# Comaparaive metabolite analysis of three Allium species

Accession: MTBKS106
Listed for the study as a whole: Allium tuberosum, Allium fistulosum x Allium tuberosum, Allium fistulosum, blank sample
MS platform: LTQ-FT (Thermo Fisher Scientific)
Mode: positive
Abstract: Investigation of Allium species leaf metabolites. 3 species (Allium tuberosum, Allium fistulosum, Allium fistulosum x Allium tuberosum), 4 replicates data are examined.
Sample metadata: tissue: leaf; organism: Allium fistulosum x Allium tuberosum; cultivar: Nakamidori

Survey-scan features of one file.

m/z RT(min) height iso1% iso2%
611.159 46.11 2.1e4 - -
551.417 46.11 1.5e4 - -
957.630 46.11 1.4e4 - -
1102.708 46.13 1.0e5 - -
609.294 46.13 9.9e4 - -
655.516 46.13 4.9e4 - -
969.641 46.13 4.2e4 - -
1095.866 46.13 4.1e4 - -
1101.667 46.13 2.7e4 - -
776.499 46.13 2.2e4 - -
641.574 46.13 1.8e4 - -
235.183 46.16 7.0e4 - -
783.610 46.16 4.8e4 40 -
707.440 46.16 3.9e4 - -
776.561 46.16 3.8e4 - -
235.185 46.16 1.6e4 - -
832.575 46.16 1.4e4 - -
674.443 46.19 9.1e4 38 -
551.427 46.19 6.3e4 - -
613.505 46.19 5.9e4 - -
757.530 46.19 5.1e4 44 -
463.138 46.19 4.2e4 - -
759.560 46.19 1.6e4 - -
609.240 46.19 1.4e4 - -
783.594 46.22 1.0e5 54 -
595.475 46.22 6.0e4 - -
959.578 46.22 4.0e4 - -
776.515 46.22 2.9e4 - -
1099.650 46.22 1.9e4 - -
968.610 46.22 1.5e4 - -
1425.371 46.22 1.4e4 - -
669.177 46.22 1.3e4 - -
488.273 46.25 7.8e4 - -
780.559 46.25 2.2e4 - -
1314.632 46.25 1.9e4 - -
465.122 46.25 1.5e4 - -
470.359 46.25 1.5e4 - -
968.638 46.27 8.2e4 - -
782.503 46.27 5.2e4 51 -
380.029 46.27 3.5e4 - -
